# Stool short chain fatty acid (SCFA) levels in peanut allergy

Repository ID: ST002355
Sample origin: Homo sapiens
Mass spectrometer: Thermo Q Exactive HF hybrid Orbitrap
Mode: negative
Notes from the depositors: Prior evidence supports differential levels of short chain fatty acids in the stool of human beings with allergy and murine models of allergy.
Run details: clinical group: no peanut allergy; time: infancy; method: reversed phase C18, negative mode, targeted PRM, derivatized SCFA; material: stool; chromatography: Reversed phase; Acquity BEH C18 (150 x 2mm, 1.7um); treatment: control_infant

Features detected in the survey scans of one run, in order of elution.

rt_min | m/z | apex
5.69 | 180.8121 | 8.6e3
5.69 | 179.9020 | 7.8e3
5.69 | 257.1030 | 7.2e3
5.69 | 254.9056 | 7.1e3
5.69 | 296.9483 | 6.9e3
5.69 | 219.9308 | 6.3e3
5.69 | 214.0328 | 5.9e3
5.69 | 327.9212 | 2.5e4
5.69 | 174.9139 | 1.5e4
5.69 | 156.9867 | 8.9e3
5.69 | 222.9107 | 6.7e3
5.70 | 180.9228 | 2.4e4
5.70 | 271.0646 | 1.5e4
5.70 | 208.9827 | 7.6e3
5.70 | 207.0506 | 7.4e3
5.70 | 236.9119 | 7.3e3
5.70 | 172.9289 | 7.1e3
5.70 | 297.1530 | 7.0e3
5.70 | 368.8897 | 2.5e4
5.70 | 198.9222 | 1.4e4
5.70 | 245.1029 | 9.7e3
5.70 | 168.9476 | 9.1e3
5.70 | 163.0392 | 8.9e3
5.70 | 201.9056 | 6.8e3
5.71 | 436.8772 | 1.4e4
5.71 | 162.9116 | 7.7e3
5.71 | 236.9362 | 7.0e3
5.71 | 244.8974 | 6.6e3
5.71 | 230.8996 | 1.2e4
5.72 | 440.8891 | 2.6e4
5.72 | 286.9698 | 1.7e4
5.72 | 401.9256 | 1.0e4
5.72 | 213.0222 | 1.6e4
5.72 | 315.1391 | 1.3e4
5.72 | 277.0021 | 9.3e3
5.73 | 297.9619 | 2.4e4
5.73 | 399.9572 | 1.5e4
5.73 | 187.9337 | 1.3e4
5.73 | 211.0971 | 1.3e4
5.73 | 228.9632 | 1.3e4
5.73 | 272.8989 | 1.3e4
5.73 | 332.9220 | 2.9e4
5.73 | 321.9410 | 2.7e4
5.73 | 433.1333 | 2.6e4
5.73 | 298.9432 | 2.2e4
5.73 | 297.0007 | 1.6e4
5.73 | 239.0535 | 1.3e4
5.73 | 181.0158 | 1.2e4
5.74 | 303.9953 | 2.3e4
5.74 | 328.1425 | 1.8e4
5.74 | 333.9668 | 1.7e4
5.74 | 456.1263 | 1.2e4
5.74 | 477.9735 | 2.5e4
5.74 | 174.9145 | 1.8e4
5.74 | 316.8969 | 1.4e4
5.74 | 203.3270 | 2.6e4
5.74 | 229.9712 | 2.4e4
5.74 | 288.9365 | 2.0e4
5.74 | 323.9379 | 1.7e4
5.74 | 283.0646 | 1.6e4
5.74 | 246.9362 | 1.5e4
5.74 | 396.8820 | 1.5e4
5.75 | 372.9961 | 2.1e4
5.75 | 322.9138 | 2.1e4
5.75 | 447.0526 | 2.1e4
5.75 | 368.9639 | 1.9e4
5.75 | 390.9017 | 1.3e4
5.76 | 188.2238 | 2.8e4
5.76 | 369.9773 | 2.6e4
5.76 | 300.9765 | 2.6e4
5.76 | 320.9189 | 2.1e4
5.76 | 407.9702 | 1.8e4
5.76 | 310.1046 | 2.8e4
5.76 | 445.0519 | 2.2e4
5.76 | 322.9043 | 1.7e4
5.76 | 185.4063 | 1.3e4
5.77 | 191.1075 | 2.6e4
5.77 | 176.8165 | 2.5e4
5.77 | 174.9968 | 2.0e4
5.77 | 402.8988 | 1.8e4
5.77 | 178.0613 | 2.6e4
5.77 | 153.0629 | 2.2e4
5.77 | 329.1546 | 2.2e4
5.77 | 426.1020 | 2.1e4
5.77 | 297.9776 | 1.8e4
5.77 | 309.8700 | 1.7e4
5.77 | 185.0812 | 1.7e4
5.77 | 309.0534 | 1.6e4
5.77 | 427.8585 | 1.4e4
5.78 | 271.0133 | 2.5e4
5.78 | 433.8715 | 1.9e4
5.78 | 273.0921 | 1.8e4
5.78 | 404.9720 | 1.8e4
5.78 | 428.1090 | 1.8e4
5.79 | 294.9429 | 2.6e4
5.79 | 328.8944 | 2.5e4
5.79 | 326.1358 | 2.3e4
5.79 | 193.0489 | 2.2e4
5.79 | 396.9383 | 1.8e4
5.79 | 286.9083 | 1.7e4
5.79 | 330.0944 | 2.9e4
5.79 | 427.0955 | 2.6e4
5.79 | 362.9411 | 2.0e4
5.79 | 163.9405 | 1.1e4
5.80 | 248.9094 | 2.3e4
5.80 | 232.7637 | 2.0e4
5.80 | 443.8656 | 1.9e4
5.80 | 323.9379 | 1.9e4
5.80 | 193.3412 | 2.5e4
5.80 | 194.7758 | 2.4e4
5.81 | 181.0802 | 2.1e4
5.81 | 293.9821 | 1.9e4
5.81 | 318.9219 | 2.6e4
5.81 | 256.9866 | 1.8e4
5.81 | 273.9183 | 1.7e4
5.82 | 196.9433 | 1.7e4
5.82 | 230.7658 | 2.2e4
5.82 | 255.9218 | 1.6e4
5.82 | 230.8995 | 1.4e4
5.82 | 239.1287 | 1.2e4
5.83 | 234.7611 | 1.8e4
5.83 | 224.9210 | 1.7e4
5.83 | 288.9365 | 1.7e4
5.83 | 174.9140 | 1.6e4
5.83 | 207.0117 | 1.6e4
5.83 | 257.9189 | 1.5e4
5.83 | 187.9337 | 1.4e4
5.83 | 291.9512 | 1.1e4
5.83 | 159.9643 | 1.1e4
5.83 | 215.0920 | 9.4e3
5.83 | 440.0479 | 2.3e4
5.83 | 497.0858 | 2.2e4
5.83 | 153.0520 | 1.6e4
5.83 | 155.8732 | 1.5e4
5.83 | 210.9494 | 1.2e4
5.83 | 452.0530 | 1.1e4
5.83 | 188.8870 | 1.0e4
5.83 | 201.9317 | 9.8e3
5.83 | 157.0860 | 9.6e3
5.83 | 191.9296 | 9.5e3
5.83 | 189.0764 | 8.9e3
5.84 | 480.0566 | 2.7e4
5.84 | 253.9550 | 2.0e4
5.84 | 488.0504 | 1.3e4
5.84 | 182.8960 | 1.3e4
5.84 | 370.8867 | 1.2e4
5.84 | 156.8944 | 1.2e4
5.84 | 432.0663 | 1.1e4
5.84 | 235.9898 | 9.5e3
5.84 | 384.8847 | 8.2e3
5.84 | 218.9699 | 1.6e4
5.84 | 151.0391 | 1.6e4
5.84 | 165.0548 | 1.6e4
5.84 | 187.0137 | 1.4e4
5.84 | 159.8929 | 1.2e4
5.84 | 356.8307 | 9.6e3
5.84 | 316.8746 | 8.4e3
5.84 | 184.8890 | 8.3e3
5.84 | 290.0420 | 1.1e4
5.84 | 168.9476 | 9.9e3
5.84 | 172.0688 | 8.1e3
5.84 | 161.8931 | 7.0e3
5.85 | 245.1603 | 1.6e4
5.85 | 294.9852 | 1.5e4
5.85 | 169.0497 | 1.2e4
5.85 | 223.9018 | 1.1e4
5.85 | 244.8879 | 1.1e4
5.85 | 187.8881 | 1.1e4
5.85 | 187.9412 | 9.9e3
5.85 | 442.0449 | 9.6e3
5.85 | 222.0881 | 9.0e3
5.85 | 236.9361 | 6.2e3
5.85 | 156.9243 | 2.2e4
5.85 | 191.1073 | 1.2e4
5.85 | 267.9087 | 1.1e4
5.85 | 297.9617 | 9.5e3
5.85 | 315.8638 | 9.1e3
5.85 | 282.9364 | 8.8e3
5.85 | 244.9601 | 8.7e3
5.85 | 388.8741 | 7.8e3
5.85 | 194.9364 | 7.4e3
5.85 | 300.9192 | 6.8e3
5.86 | 174.9974 | 1.4e4
5.86 | 325.8622 | 9.7e3
5.86 | 204.8923 | 7.3e3
5.86 | 207.8777 | 5.6e3
5.86 | 327.9740 | 1.3e4
5.86 | 224.9127 | 1.1e4
5.86 | 194.9459 | 1.1e4
5.86 | 216.9281 | 8.9e3
5.86 | 209.9185 | 8.4e3
5.86 | 362.9027 | 8.3e3
5.86 | 175.0603 | 7.1e3
5.86 | 282.9535 | 7.1e3
5.87 | 325.9011 | 1.2e4
5.87 | 365.8892 | 9.1e3
5.87 | 437.8486 | 6.8e3
5.87 | 295.9052 | 5.7e3
5.87 | 225.0014 | 6.1e3
5.87 | 222.9833 | 5.7e3
5.88 | 279.9547 | 1.1e4
5.88 | 291.8651 | 7.6e3
5.88 | 283.9469 | 5.5e3
5.88 | 222.9058 | 9.8e3
5.88 | 321.9426 | 7.3e3
5.88 | 160.9143 | 7.1e3
5.88 | 236.1037 | 6.4e3
5.88 | 345.8643 | 5.9e3
5.88 | 207.0506 | 5.2e3
5.89 | 279.1098 | 9.4e3
5.89 | 231.8630 | 5.8e3
5.89 | 341.9056 | 5.4e3
5.89 | 333.0181 | 5.3e3
5.89 | 255.0332 | 6.9e3
5.89 | 180.9118 | 6.7e3
5.89 | 194.0092 | 1.3e4
5.89 | 235.9906 | 9.8e3
5.89 | 305.9177 | 8.6e3
5.89 | 229.9369 | 6.8e3
5.89 | 358.8609 | 5.7e3
5.89 | 164.8946 | 5.7e3
5.89 | 207.9844 | 5.6e3
5.89 | 195.9673 | 5.4e3
5.90 | 201.0762 | 7.9e3
5.90 | 288.9005 | 6.4e3
5.90 | 190.0139 | 1.5e4
5.91 | 197.0268 | 8.4e3
5.91 | 202.9178 | 5.4e3
5.91 | 429.8597 | 1.1e4
5.91 | 172.9817 | 7.1e3
5.92 | 252.0988 | 2.6e4
5.92 | 197.9225 | 1.9e4
5.92 | 233.9465 | 1.5e4
5.92 | 200.9857 | 8.7e3
5.92 | 390.9016 | 7.6e3
5.92 | 168.9479 | 7.3e3
5.92 | 196.8940 | 6.9e3
5.92 | 222.9107 | 6.7e3
5.92 | 462.8792 | 6.2e3
5.92 | 173.1175 | 5.8e3
5.92 | 244.8974 | 5.6e3
5.92 | 207.8776 | 5.2e3
5.92 | 265.9106 | 1.8e4
5.92 | 174.9143 | 1.5e4
5.92 | 155.0452 | 7.4e3
5.92 | 384.8846 | 6.8e3
5.92 | 166.9070 | 6.3e3
5.92 | 158.8921 | 6.1e3
5.92 | 169.0862 | 6.1e3
5.92 | 254.9056 | 5.9e3
5.92 | 390.8745 | 5.5e3
5.93 | 265.8899 | 1.9e4
5.93 | 182.9209 | 1.1e4
5.93 | 399.9199 | 1.0e4
5.93 | 363.8696 | 8.9e3
5.93 | 290.9032 | 8.2e3
5.93 | 189.0762 | 7.5e3
5.93 | 227.0533 | 7.1e3
5.93 | 193.9261 | 6.3e3
5.93 | 272.8898 | 6.2e3
5.93 | 267.9237 | 5.1e3
5.93 | 307.8560 | 1.1e4
5.93 | 180.9295 | 8.7e3
5.93 | 170.8700 | 8.0e3
5.93 | 171.0192 | 7.2e3
5.93 | 171.8311 | 7.1e3
5.93 | 256.9206 | 5.6e3
5.93 | 268.9207 | 5.2e3
5.94 | 249.9186 | 8.1e3
5.94 | 220.9235 | 5.4e3
5.94 | 271.0647 | 7.8e3
5.94 | 351.9011 | 7.4e3
5.94 | 194.1049 | 6.8e3
5.94 | 168.9230 | 6.3e3
5.94 | 153.9323 | 5.8e3
5.94 | 242.8872 | 5.6e3
5.94 | 430.9285 | 5.4e3
5.94 | 284.8862 | 5.3e3
5.94 | 391.8882 | 5.3e3
5.95 | 247.9235 | 1.9e4
5.95 | 174.9139 | 1.4e4
5.95 | 468.8969 | 7.2e3
5.95 | 375.8437 | 5.6e3
5.96 | 180.9228 | 2.8e4
5.96 | 191.9305 | 8.3e3
5.96 | 255.0332 | 5.7e3
5.96 | 172.8294 | 5.5e3
5.96 | 424.8185 | 5.2e3
5.96 | 216.9368 | 1.5e4
5.96 | 321.9038 | 1.1e4
5.96 | 249.9345 | 8.7e3
5.96 | 180.8125 | 7.2e3
5.96 | 239.0923 | 6.1e3
5.96 | 198.8848 | 5.4e3
5.96 | 345.9018 | 5.3e3
5.96 | 318.8749 | 5.3e3
5.96 | 152.0343 | 5.3e3
5.97 | 182.9208 | 9.6e3
5.97 | 352.8728 | 5.5e3
5.97 | 259.8162 | 5.3e3
5.97 | 320.8909 | 5.2e3
5.97 | 409.0768 | 1.4e4
5.97 | 404.0850 | 1.2e4
5.98 | 240.9106 | 1.6e4
5.98 | 174.9963 | 1.6e4
5.98 | 199.9391 | 1.5e4
5.98 | 291.0736 | 1.3e4
5.98 | 181.0160 | 9.1e3
5.98 | 337.0791 | 8.0e3
5.98 | 354.0692 | 6.3e3
5.98 | 273.0981 | 6.3e3
5.98 | 387.0949 | 2.9e4
5.98 | 200.9970 | 1.9e4
5.98 | 180.9298 | 8.4e3
5.99 | 209.8333 | 2.1e4
5.99 | 377.0660 | 1.2e4
5.99 | 168.9478 | 7.6e3
5.99 | 202.9604 | 6.6e3
5.99 | 183.0655 | 5.1e3
5.99 | 411.8937 | 7.8e3
6.00 | 488.8288 | 6.8e3
6.00 | 248.0675 | 1.7e4
6.00 | 166.9258 | 1.1e4
6.00 | 189.8700 | 8.2e3
6.00 | 301.9345 | 6.0e3
6.00 | 273.9234 | 6.0e3
6.01 | 182.9209 | 9.9e3
6.01 | 224.8826 | 8.9e3
6.01 | 197.8073 | 5.3e3
6.01 | 414.1157 | 2.8e4
6.01 | 293.1257 | 1.1e4
6.01 | 160.9141 | 8.4e3
6.01 | 196.8845 | 7.8e3
6.01 | 191.9289 | 7.2e3
6.01 | 180.8122 | 6.2e3
6.01 | 417.9253 | 6.1e3
6.01 | 207.9843 | 5.5e3
6.02 | 309.8796 | 2.2e4
6.02 | 156.0657 | 7.8e3
6.02 | 226.1103 | 5.9e3
6.02 | 210.9366 | 7.6e3
6.02 | 165.9297 | 6.6e3
6.03 | 286.9081 | 9.3e3
6.03 | 265.9277 | 7.7e3
6.03 | 462.8793 | 6.0e3
6.03 | 216.9090 | 5.5e3
6.03 | 171.8310 | 7.6e3
6.04 | 244.9395 | 5.4e3
6.04 | 226.9004 | 5.2e3
6.04 | 168.9480 | 7.6e3
6.05 | 190.0139 | 9.3e3
6.05 | 263.8894 | 6.9e3
6.05 | 172.8671 | 5.3e3
6.05 | 174.9974 | 1.2e4
6.05 | 235.9917 | 7.7e3
6.05 | 164.0344 | 7.0e3
6.05 | 216.8889 | 5.7e3
6.06 | 239.1227 | 1.3e4
6.06 | 220.9235 | 6.1e3
6.06 | 367.1008 | 5.4e3
6.06 | 308.0526 | 1.7e4
6.06 | 182.9209 | 1.2e4
6.06 | 168.9479 | 9.2e3
6.06 | 235.8613 | 9.2e3
6.06 | 171.8310 | 7.1e3
6.06 | 227.0534 | 7.0e3
6.06 | 284.8862 | 6.2e3
6.07 | 174.9140 | 1.5e4
6.07 | 216.9090 | 5.8e3
6.07 | 320.8910 | 5.2e3
6.08 | 355.8937 | 5.1e3
6.08 | 222.9107 | 6.2e3
6.09 | 153.9323 | 6.1e3
6.09 | 256.9205 | 6.0e3
6.09 | 208.9827 | 5.5e3
6.09 | 258.0190 | 1.1e4
6.09 | 295.8817 | 6.1e3
6.09 | 172.8671 | 5.7e3
6.09 | 164.8946 | 5.7e3
6.09 | 160.9818 | 5.7e3
6.09 | 236.9120 | 5.6e3
6.10 | 240.9939 | 1.5e4
6.10 | 174.9960 | 1.4e4
6.10 | 235.9900 | 8.8e3
6.10 | 179.9804 | 7.4e3
6.10 | 389.8917 | 6.2e3
6.10 | 272.8898 | 5.4e3
6.10 | 314.0818 | 1.1e4
6.10 | 180.9290 | 8.3e3
6.10 | 171.0192 | 7.4e3
6.10 | 191.9304 | 6.7e3
6.10 | 411.8551 | 5.2e3
6.10 | 161.8931 | 5.2e3
6.11 | 153.9958 | 9.6e3
6.11 | 160.9143 | 8.2e3
6.11 | 214.0329 | 5.8e3
6.11 | 296.9475 | 5.5e3
6.11 | 202.9604 | 5.4e3
6.11 | 171.8312 | 8.9e3
6.11 | 168.9476 | 7.5e3
